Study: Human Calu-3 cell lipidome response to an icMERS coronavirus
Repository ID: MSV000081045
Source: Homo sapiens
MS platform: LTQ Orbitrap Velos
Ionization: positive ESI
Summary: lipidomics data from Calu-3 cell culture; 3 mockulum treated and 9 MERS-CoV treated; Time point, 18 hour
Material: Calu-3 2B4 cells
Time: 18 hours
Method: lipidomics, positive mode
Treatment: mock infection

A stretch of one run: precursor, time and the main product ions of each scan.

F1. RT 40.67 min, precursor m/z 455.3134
185.1290;5.1
315.1650;36.0
329.3109;13.3
330.2993;5.9
369.9900;5.0
371.2522;3.8
383.3280;7.5
392.3773;4.3
395.3249;5.9
410.3292;4.0
436.7377;8.9
437.4324;100.0
438.4065;18.8
447.5464;4.8

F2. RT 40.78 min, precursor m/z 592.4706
184.0060;7.1
504.4926;11.5
505.4246;10.0
507.1742;7.8
515.5662;11.2
529.5530;13.3
533.4464;12.2
534.4520;15.6
556.6475;7.8
574.5583;49.2
575.6862;35.3
581.1708;6.3
584.4776;20.0
592.4655;100.0

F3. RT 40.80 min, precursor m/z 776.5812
183.9781;94.8
421.4042;2.4
512.4151;2.5
577.6528;4.4
591.5948;13.9
635.7106;3.4
717.5837;2.2
758.6249;100.0
759.6169;3.4

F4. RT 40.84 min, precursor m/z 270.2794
123.0876;1.9
137.0632;2.1
154.1153;2.7
157.0277;1.9
188.0451;3.2
206.9459;5.7
212.0430;2.8
234.2563;2.5
235.2263;8.7
242.1581;2.8
243.2553;2.1
252.2755;16.1
253.2554;21.3
270.2819;100.0

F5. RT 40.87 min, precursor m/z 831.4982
282.9653;100.0
549.5310;27.4
571.4804;28.5
575.3376;2.9
589.5258;5.3
772.6264;5.5
775.6555;2.5
813.6093;5.6

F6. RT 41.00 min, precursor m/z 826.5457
222.0164;16.6
544.5007;6.0
608.5655;5.3
627.6707;100.0
641.5519;11.4
643.6550;4.7
725.5975;26.7
739.6765;8.3
741.7092;30.8
766.6886;11.8
767.6240;28.9
782.5425;7.7
792.6336;6.3
808.7600;53.5

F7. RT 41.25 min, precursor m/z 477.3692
151.1205;6.3
305.3160;10.7
376.0928;5.4
415.5042;8.1
417.3468;15.4
418.3448;8.0
419.4614;9.5
421.3932;11.7
432.4585;11.1
436.1134;7.5
445.4716;8.0
459.5212;100.0
460.4384;41.1
461.3959;8.2

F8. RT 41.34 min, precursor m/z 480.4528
286.3130;10.8
324.2402;7.9
344.4257;6.5
383.4628;7.7
395.1826;10.8
421.2971;11.4
422.4122;10.1
423.2787;11.1
424.4552;8.0
435.3253;100.0
461.4507;8.9
462.4998;98.9
463.3282;76.9
471.7237;7.1

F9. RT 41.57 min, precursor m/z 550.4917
219.2061;3.1
237.2709;5.5
238.2573;6.2
239.1864;3.8
314.3367;18.7
394.4608;4.8
490.5414;2.1
507.4991;6.8
532.4932;100.0
533.5344;11.0
541.4966;2.1

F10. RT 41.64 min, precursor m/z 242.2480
88.0529;9.6
102.0879;14.1
119.1559;9.2
142.0981;13.0
175.0752;6.9
179.1098;8.8
182.0742;23.8
182.9564;27.0
184.1940;9.3
197.7968;56.4
201.1164;40.3
207.1694;21.1
224.1919;63.9
225.1903;100.0

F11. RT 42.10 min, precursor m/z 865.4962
124.9376;17.8
142.9483;8.5
176.9926;8.9
198.9747;8.5
327.2261;1.4
339.2906;1.8
373.2121;5.5
463.2202;39.6
481.2303;36.9
509.2045;59.8
527.2147;39.2
537.2569;5.9
583.2416;3.6
865.4973;100.0

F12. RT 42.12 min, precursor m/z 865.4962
463.1993;22.8
464.2713;2.8
481.3105;1.8
509.2091;51.7
510.2477;7.3
527.2740;2.5
847.4172;2.6
865.5089;100.0

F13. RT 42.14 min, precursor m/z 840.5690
437.3581;22.8
463.1587;72.0
485.3494;36.3
487.1758;12.5
503.2787;13.6
509.2595;13.7
655.6836;100.0
753.6212;26.5
755.5427;20.0
766.4224;39.1
779.3872;12.9
782.5262;15.7
822.4991;43.2
832.1851;15.5

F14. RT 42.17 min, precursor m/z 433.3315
85.0484;42.1
99.0354;18.2
127.0436;65.2
141.0527;85.5
148.9745;7.9
275.0447;95.3
289.1420;100.0
293.1573;23.9
307.1584;20.1
321.0893;2.2
322.9487;2.8
415.4769;2.3

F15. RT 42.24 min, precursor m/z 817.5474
124.9377;25.3
142.9476;22.2
176.9928;14.2
184.0736;73.7
461.2048;100.0
463.2195;85.6
479.2156;77.2
481.2305;65.6
499.1475;9.3
505.2316;11.5
605.1069;9.1
705.4508;10.9
740.4606;12.4
810.8652;9.1

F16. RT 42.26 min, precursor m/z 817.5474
183.9737;4.0
433.2141;4.0
461.2802;31.2
462.4166;3.4
463.3439;18.6
505.1810;3.1
576.4728;4.5
631.7296;2.0
632.4801;7.8
645.6213;3.7
757.6164;3.2
758.6698;2.5
799.5063;11.5
817.5399;100.0

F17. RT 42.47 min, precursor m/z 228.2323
88.0566;36.5
102.0220;19.6
114.0147;8.6
123.9790;8.0
153.1648;15.4
165.1135;7.7
168.1219;20.1
170.0692;19.9
175.1178;24.7
182.1475;12.8
186.0338;10.7
193.2408;20.2
210.0721;100.0
211.2133;89.2

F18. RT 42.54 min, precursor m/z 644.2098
223.9467;6.1
357.1465;17.2
371.1228;8.5
372.0607;8.8
373.1321;26.1
445.1259;7.5
446.1927;6.0
447.0775;25.9
472.5423;9.0
579.2939;10.9
595.1262;100.0
609.1053;20.8
626.7441;19.4
627.5598;10.6

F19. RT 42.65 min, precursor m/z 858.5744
184.0735;22.1
283.0194;100.0
284.0223;15.0
575.5046;3.7
576.5072;26.0
598.4916;6.3
675.5283;2.4
771.4841;2.0

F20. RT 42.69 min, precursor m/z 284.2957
97.0752;2.3
137.1033;2.1
144.1583;2.2
165.1530;2.8
200.0849;2.4
223.0950;2.0
228.2054;5.0
242.1397;2.9
247.2773;4.4
248.2968;4.3
249.1923;44.8
266.2191;16.2
267.2316;100.0
268.3379;2.2

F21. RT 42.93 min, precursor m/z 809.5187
104.9225;3.6
125.0002;4.1
184.0735;100.0
185.0768;10.2
368.0758;3.8
383.7639;4.0
392.9691;4.4
420.0566;4.2
500.3843;3.9
571.1855;3.9
626.5080;4.3
725.2854;4.2
764.0768;3.9
767.4600;5.2

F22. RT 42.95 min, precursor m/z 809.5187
184.0227;18.6
435.8289;4.9
497.1743;4.3
542.4080;4.1
549.6390;18.5
623.5693;5.2
624.5964;64.5
735.5735;4.9
749.6628;6.8
750.6176;14.6
751.8389;4.6
774.6302;7.3
791.6887;100.0
800.9552;5.3

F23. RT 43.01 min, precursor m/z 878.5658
286.9601;100.0
459.5388;4.9
579.4843;7.2
597.2732;3.1
600.4763;3.3
615.7496;4.3
625.4075;5.4
793.7450;7.5
818.6115;11.5
819.8469;5.2
842.6379;5.9
853.5645;17.3
860.8099;7.9
861.7614;6.6

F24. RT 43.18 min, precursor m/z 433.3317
85.0291;33.3
99.0199;15.5
127.0268;58.9
141.0387;70.8
148.9657;14.6
275.1083;100.0
287.7024;2.6
289.1075;93.8
293.1667;19.4
307.2581;20.0
320.9983;3.3
322.9984;2.2

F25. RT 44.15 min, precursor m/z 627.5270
195.0399;5.5
269.2359;6.4
270.1752;3.8
271.2246;5.1
296.3128;3.7
314.3244;100.0
339.2900;30.1
340.2702;82.5
341.2631;63.2
343.3518;4.2
564.6180;3.5
569.4922;4.8
609.5161;12.5
610.6287;5.9

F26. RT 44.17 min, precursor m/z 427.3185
128.9903;14.2
185.1728;15.4
203.0176;6.9
217.2454;6.1
231.2389;8.6
269.2351;100.0
287.1020;21.5
297.2834;5.3
315.1382;28.1
367.3641;6.8
369.4307;16.3
371.3900;14.9
409.3588;85.1
410.4930;13.7

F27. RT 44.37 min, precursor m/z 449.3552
85.1137;29.0
86.0835;12.2
99.1064;17.1
141.0793;66.4
142.1559;51.5
143.0801;12.9
289.1077;15.1
290.1754;42.9
291.1684;48.0
307.2392;23.4
308.2356;82.2
309.2013;100.0
431.4838;94.6
432.5104;14.1

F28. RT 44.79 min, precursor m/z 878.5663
287.0695;94.9
536.6606;33.8
599.4224;11.7
615.8101;16.1
618.5893;16.2
623.3851;14.6
639.8558;13.2
706.6155;13.8
729.1909;13.2
791.6917;43.8
793.7775;12.8
859.6686;17.0
860.7612;100.0
861.8260;30.7

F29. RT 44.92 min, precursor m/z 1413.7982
388.1217;7.4
550.1750;13.5
552.1899;9.1
696.2325;18.8
697.2363;13.5
739.5533;8.7
885.6108;9.4
900.6030;8.8
901.6066;19.9
1250.7450;8.1
1265.7422;7.0
1266.7389;72.4
1267.7397;25.8
1413.7972;100.0

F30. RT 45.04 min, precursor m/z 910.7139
283.0534;17.1
627.6688;28.4
628.7571;37.1
648.7094;68.8
649.7197;82.6
650.6338;100.0
651.6513;21.1
718.3959;16.6
791.6158;30.2
799.0597;18.2
810.5759;17.1
826.4453;26.1
889.2075;16.9
892.5274;33.1

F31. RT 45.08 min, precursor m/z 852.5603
184.0832;69.8
267.0445;12.0
388.2436;15.8
419.5066;11.3
600.6270;11.5
653.7400;54.6
667.7340;24.8
765.6762;83.1
766.6088;11.4
767.6027;15.6
793.7547;91.5
794.6863;38.0
817.0151;22.2
834.7252;100.0

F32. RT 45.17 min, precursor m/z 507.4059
95.0852;50.9
113.9586;50.5
144.8352;53.0
154.8452;50.6
271.0475;69.4
311.0030;47.2
317.2041;56.5
326.7989;47.5
337.7047;43.2
479.3655;48.2
489.4694;100.0

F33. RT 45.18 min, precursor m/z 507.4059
225.1815;5.0
241.0945;4.1
293.2686;4.3
409.3104;11.6
410.4609;5.1
445.4091;5.4
447.4810;9.8
448.5421;4.6
461.5119;4.4
465.4698;4.0
475.3452;6.1
489.4750;100.0
490.4732;22.4
499.4521;4.1

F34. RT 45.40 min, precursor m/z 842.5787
262.2342;58.8
463.3923;35.4
500.5803;79.7
502.5533;11.5
518.6705;100.0
643.6627;18.7
657.8170;13.6
680.7325;67.9
712.5241;16.7
784.6289;20.5
799.2828;12.1
807.8821;16.8
824.7714;15.9
833.5469;12.5

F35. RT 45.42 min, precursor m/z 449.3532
102.1359;5.6
109.1014;9.8
149.0234;100.0
150.0269;82.5
151.0286;23.6
358.8113;4.7

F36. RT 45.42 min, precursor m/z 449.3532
85.0406;42.5
86.0558;19.1
99.0308;25.3
100.0268;17.1
141.0533;100.0
142.0388;84.5
143.0345;22.9
289.1241;40.5
290.1630;89.9
291.1313;87.7
307.1556;11.6
308.1618;49.2
309.1544;58.2
431.3924;15.9

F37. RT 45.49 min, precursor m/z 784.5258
120.9660;8.2
184.0735;100.0
219.1745;38.7
220.1778;23.7
260.1639;10.4
261.1682;7.1
313.2739;14.7
325.2733;6.5
326.2783;6.3
339.2888;5.6
346.1776;7.5
347.1815;7.3
446.2371;6.2
599.5058;15.3

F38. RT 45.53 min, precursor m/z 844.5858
262.2831;14.6
264.1823;17.6
520.6564;49.7
659.6954;100.0
672.5959;15.9
682.7260;16.2
698.7607;11.1
732.4713;11.6
743.9131;10.9
785.7224;24.2
788.7604;43.4
826.7190;49.5
827.7170;18.4
844.5764;58.6

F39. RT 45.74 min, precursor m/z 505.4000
153.0748;6.8
170.0606;8.6
376.4606;10.0
391.3717;12.7
417.3698;6.9
421.5054;10.7
434.7899;6.7
438.8622;7.3
445.4558;29.0
459.4572;12.6
469.6761;11.5
475.7524;7.3
487.5833;100.0
497.3684;26.4

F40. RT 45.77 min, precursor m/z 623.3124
249.2700;3.9
267.2352;68.1
322.1318;46.8
339.4155;3.3
491.5299;2.1
511.2679;2.3
549.5848;2.2
563.5921;3.2
566.2736;2.3
567.3973;12.6
602.7326;2.4
604.4254;6.8
605.5768;33.0
606.3572;100.0

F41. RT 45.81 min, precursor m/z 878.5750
272.0308;10.4
286.9652;32.5
536.7751;25.0
605.7280;12.9
618.7606;40.0
764.6286;13.3
777.5164;10.3
791.6078;98.8
792.4847;12.5
793.6764;100.0
818.2491;15.7
819.7718;27.0
860.7421;76.8
869.6842;14.8

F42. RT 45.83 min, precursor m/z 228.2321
74.0468;17.3
121.0265;15.7
122.0003;12.9
128.1731;100.0
130.0874;13.7
149.0942;14.5
154.0279;14.1
168.0898;22.3
169.1738;14.4
175.0894;26.6
182.1595;28.4
193.1407;48.8
210.1679;96.1
211.1194;91.9

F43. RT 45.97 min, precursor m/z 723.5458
146.9820;11.4
500.4830;2.6
518.4940;2.3
540.4755;100.0
664.4676;40.3
723.5427;3.8

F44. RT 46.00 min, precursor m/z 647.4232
479.2349;6.3
535.2977;55.5
591.3602;100.0
647.4229;84.7

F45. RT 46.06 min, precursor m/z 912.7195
286.9854;29.8
358.0675;5.5
369.2429;13.9
650.2181;13.1
651.7371;18.4
652.6069;100.0
793.5383;6.1
794.6687;5.7
828.4672;5.7
851.4648;6.4
854.5438;6.1
874.4532;7.0
894.6257;13.1
895.6588;19.2

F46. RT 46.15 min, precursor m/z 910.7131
311.3821;13.0
648.7433;24.1
649.6126;31.7
650.6721;100.0
651.7392;31.8
692.3313;12.5
723.6050;18.8
724.4592;12.3
809.3879;13.0
825.6894;12.4
850.6849;9.9
877.7392;16.9
892.4289;33.1
893.6881;16.5

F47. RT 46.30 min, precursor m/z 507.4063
224.9903;2.6
237.1007;2.2
253.1353;2.9
409.3869;2.7
433.5104;3.6
447.3862;8.4
448.5121;7.1
449.7657;2.4
451.3340;2.4
465.4575;3.8
471.5334;6.2
489.4955;100.0
490.5550;26.7

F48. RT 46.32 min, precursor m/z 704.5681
124.9999;5.0
184.0735;100.0
185.0771;17.6
186.0778;14.4

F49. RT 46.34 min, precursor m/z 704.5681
184.0190;100.0
184.9986;25.5
185.9875;19.0
187.0787;3.3
686.6166;12.0

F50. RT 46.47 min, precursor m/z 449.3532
109.1010;10.5
111.8951;4.9
127.0932;5.1
136.8450;5.5
149.0235;100.0
150.0270;66.3
151.0289;17.4
253.1519;5.1
271.7080;6.2
309.3420;6.1
339.0047;5.0
385.1301;4.8
385.1652;5.2
407.4253;6.7

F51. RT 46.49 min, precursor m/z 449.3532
85.0586;25.5
86.1158;12.1
99.0379;19.4
100.0588;11.5
141.0481;87.1
142.0937;74.4
143.1012;15.7
289.2455;44.8
290.2169;91.7
291.1985;100.0
307.1677;5.1
308.2274;21.7
309.3167;21.3
431.5079;11.1

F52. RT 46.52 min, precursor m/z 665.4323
146.0495;2.7
146.9820;9.0
217.0175;3.3
293.0528;2.9
333.2248;2.5
479.2350;18.2
495.2689;6.4
497.2439;34.1
535.2969;42.3
541.4778;44.0
553.3090;23.8
591.3599;68.9
609.3800;5.1
647.4234;100.0

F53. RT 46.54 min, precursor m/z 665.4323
541.5435;5.3
553.3318;2.3
591.4021;10.3
609.4195;33.6
647.5150;100.0

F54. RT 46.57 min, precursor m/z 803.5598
107.0987;2.4
110.9714;2.9
184.0737;100.0
185.0770;12.9
194.9133;2.4
219.1747;39.8
220.1780;36.9
221.1808;5.5
243.3078;2.4
354.9993;2.8
544.4565;2.9
766.6757;2.7

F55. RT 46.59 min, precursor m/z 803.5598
184.0196;11.7
203.1084;7.1
204.1459;6.3
219.1113;100.0
220.1089;78.4
221.1909;17.3
562.3304;4.9
604.7291;5.0
649.6337;5.2
717.5724;14.0
729.4542;6.8
730.5798;9.0
785.7767;27.4
786.5960;35.7

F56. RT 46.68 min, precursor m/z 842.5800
184.0398;17.9
311.2927;14.9
464.3839;24.1
500.5850;16.4
657.7667;52.1
712.5950;13.5
741.6859;84.9
757.8615;13.7
768.0546;79.5
768.7017;96.5
769.5200;13.1
799.6176;17.3
806.5812;36.9
824.7598;100.0

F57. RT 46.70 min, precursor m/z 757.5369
184.0039;3.6
281.0363;7.1
339.2632;100.0
419.2426;7.4
428.9558;5.8
503.1324;5.3
579.1469;5.2
603.5381;9.2
617.5688;13.4
683.5918;9.1
698.4941;8.1
699.4684;5.2
715.5515;7.0
739.5783;55.1

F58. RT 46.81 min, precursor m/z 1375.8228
426.7572;4.6
727.7543;21.9
846.8594;32.7
1019.8032;20.2
1229.5494;12.8
1245.9858;19.8
1343.3860;100.0

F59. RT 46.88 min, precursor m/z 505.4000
333.2653;7.8
351.3420;9.4
363.3193;13.8
391.9363;8.2
393.1883;9.9
417.1858;7.8
421.3267;10.7
433.3688;18.3
447.5019;11.0
459.5244;19.7
469.4261;8.4
487.4884;100.0
488.5537;29.1
496.8777;26.7

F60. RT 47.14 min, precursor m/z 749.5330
95.0858;5.2
117.0690;4.8
129.0549;4.6
131.0853;4.9
145.1013;4.0
184.0736;100.0
185.0776;10.2
359.2583;13.7
360.2625;13.5
388.3033;4.3
390.2789;10.2
391.2794;4.8
564.5033;4.9
749.5230;6.2
